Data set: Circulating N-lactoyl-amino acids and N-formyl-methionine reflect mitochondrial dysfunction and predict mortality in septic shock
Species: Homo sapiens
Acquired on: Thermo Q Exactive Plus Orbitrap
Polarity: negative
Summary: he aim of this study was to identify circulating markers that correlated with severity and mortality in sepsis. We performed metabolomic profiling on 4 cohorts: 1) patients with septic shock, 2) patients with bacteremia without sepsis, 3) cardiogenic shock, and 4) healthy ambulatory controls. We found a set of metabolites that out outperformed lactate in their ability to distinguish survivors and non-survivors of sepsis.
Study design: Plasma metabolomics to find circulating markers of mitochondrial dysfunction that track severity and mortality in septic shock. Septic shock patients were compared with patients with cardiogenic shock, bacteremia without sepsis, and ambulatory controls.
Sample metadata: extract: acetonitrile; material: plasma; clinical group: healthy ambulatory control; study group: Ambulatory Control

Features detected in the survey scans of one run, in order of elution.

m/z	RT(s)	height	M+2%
205.052	307	1.5e5	-
313.105	307	1.3e5	-
87.020	307	1.2e5	-
143.021	307	1.2e5	-
157.037	307	1.1e5	-
171.027	307	1.0e5	-
174.037	307	9.3e4	-
196.073	308	6.3e5	-
127.001	308	4.1e5	-
311.110	308	4.0e5	-
223.056	308	3.9e5	-
317.130	308	3.7e5	-
237.091	308	3.4e5	-
89.028	308	3.4e5	-
135.048	308	3.1e5	-
112.986	308	3.0e5	-
348.143	308	2.7e5	-
321.080	308	1.9e5	-
309.132	308	1.9e5	-
413.116	308	1.7e5	-
271.067	308	1.6e5	-
277.087	308	1.6e5	-
107.042	308	1.4e5	-
211.073	308	1.1e5	-
238.994	308	8.6e4	-
553.189	309	6.5e5	-
370.156	309	6.2e5	-
269.088	309	5.8e5	-
315.093	309	5.5e5	-
156.027	309	5.5e5	-
117.019	309	5.3e5	-
117.032	309	4.4e5	-
171.066	309	4.3e5	-
159.077	309	4.1e5	-
152.056	309	3.4e5	-
197.082	309	3.3e5	-
227.079	309	3.2e5	-
547.169	309	3.2e5	-
407.096	309	3.0e5	-
182.057	309	2.6e5	-
327.101	309	2.5e5	-
270.092	309	2.3e5	-
120.045	309	2.3e5	-
86.052	309	2.3e5	-
411.130	309	1.8e5	-
377.146	309	1.7e5	-
114.992	309	1.6e5	-
401.075	309	1.5e5	-
114.936	309	1.4e5	-
151.059	309	1.4e5	-
130.041	309	1.2e5	-
110.025	309	1.2e5	-
132.020	309	9.6e4	-
128.010	309	9.0e4	-
76.040	310	8.2e5	-
122.045	310	7.9e5	-
316.116	310	7.6e5	-
97.030	310	7.6e5	-
99.009	310	7.1e5	-
364.136	310	6.4e5	-
310.098	310	6.2e5	-
102.046	310	6.2e5	-
153.017	310	5.9e5	-
115.040	310	5.6e5	-
225.062	310	5.1e5	-
231.082	310	5.0e5	-
77.016	310	4.9e5	-
120.057	310	4.1e5	-
112.017	310	3.8e5	-
267.079	310	3.6e5	-
107.035	310	3.5e5	-
261.059	310	3.4e5	-
217.037	310	3.3e5	-
104.062	310	3.3e5	-
110.045	310	3.2e5	-
278.118	310	3.1e5	-
99.045	310	3.0e5	-
169.070	310	2.9e5	-
128.005	310	2.8e5	-
91.059	310	2.5e5	-
153.059	310	2.4e5	-
74.022	310	2.4e5	-
88.040	310	2.3e5	-
183.061	310	2.2e5	-
81.035	310	2.1e5	-
565.229	310	2.1e5	-
201.038	310	2.0e5	-
237.072	310	1.8e5	-
91.004	310	1.8e5	-
76.028	310	1.6e5	-
158.034	310	1.4e5	-
109.041	310	1.3e5	-
256.050	310	1.2e5	-
283.103	310	1.0e5	-
134.036	310	9.0e4	-
559.209	312	5.2e5	-
324.072	312	4.4e5	-
282.084	312	4.3e5	-
204.051	312	2.7e5	-
378.140	312	2.7e5	-
186.077	312	1.8e5	-
99.020	312	1.3e5	-
207.051	312	1.2e5	-
373.164	312	1.2e5	-
307.084	312	1.1e5	-
243.049	312	1.0e5	-
226.083	312	1.0e5	-
253.057	313	5.0e5	-
282.119	313	4.7e5	-
288.140	313	4.7e5	-
181.029	313	3.7e5	-
130.051	313	2.2e5	-
162.041	313	1.6e5	-
293.176	313	1.5e5	-
381.150	313	1.5e5	-
195.089	313	1.3e5	-
100.004	313	6.0e4	-
223.020	314	6.3e5	-
193.072	314	4.5e5	-
303.113	314	2.8e5	-
305.023	314	2.2e5	-
118.051	314	1.0e5	-
166.984	314	1.0e5	-
353.105	315	6.8e5	-
271.006	315	6.6e5	-
132.067	315	3.9e5	-
189.088	315	3.6e5	-
125.018	315	3.5e5	-
342.120	315	3.5e5	-
499.131	315	2.9e5	-
348.140	315	2.4e5	-
264.035	315	1.1e5	-
283.030	315	1.0e5	-
201.027	315	8.3e4	-
92.975	315	7.9e4	-
138.020	315	5.8e4	-
145.014	316	8.4e5	-
96.021	316	7.5e5	-
347.084	316	7.4e5	-
183.029	316	4.5e5	-
158.082	316	3.6e5	-
160.089	316	2.2e5	-
258.986	316	1.9e5	-
174.041	316	1.7e5	-
168.981	316	1.5e5	-
256.094	316	1.4e5	-
292.036	316	1.4e5	-
111.031	316	1.2e5	-
172.025	316	1.2e5	-
439.034	316	7.5e4	-
346.079	316	6.2e4	-
124.015	318	7.6e5	-
200.986	318	4.2e5	-
96.960	318	3.4e5	-
278.981	318	3.0e5	-
285.002	318	2.5e5	-
245.043	318	2.3e5	-
187.098	318	1.8e5	-
159.066	318	1.3e5	-
112.999	318	1.3e5	-
140.030	318	1.1e5	-
219.099	318	7.2e4	-
222.070	318	4.9e4	-
547.042	319	6.9e5	-
333.069	319	4.5e5	-
359.048	319	3.7e5	-
373.005	319	3.1e5	-
166.951	319	2.3e5	-
117.929	319	1.9e5	-
199.007	319	9.6e4	-
90.010	319	9.3e4	-
293.114	319	9.1e4	-
114.936	319	8.6e4	-
199.170	319	6.3e4	-
156.005	319	5.7e4	-
136.892	319	5.6e4	-
157.087	319	4.5e4	-
94.005	319	3.9e4	-
116.072	320	8.0e5	-
322.083	320	6.3e5	-
189.003	320	5.2e5	-
144.030	320	5.1e5	-
328.103	320	5.1e5	-
737.052	320	4.3e5	-
372.042	320	2.8e5	-
379.013	320	2.6e5	-
239.004	320	2.4e5	-
194.906	320	1.4e5	-
234.976	320	1.3e5	-
223.056	320	1.0e5	-
135.048	320	5.9e4	-
236.971	320	5.4e4	-
102.038	320	4.4e4	-
193.035	320	4.3e4	-
82.030	320	3.0e4	-
160.062	321	6.4e5	-
321.113	321	6.2e5	-
315.093	321	5.8e5	-
242.052	321	4.6e5	-
155.046	321	4.2e5	-
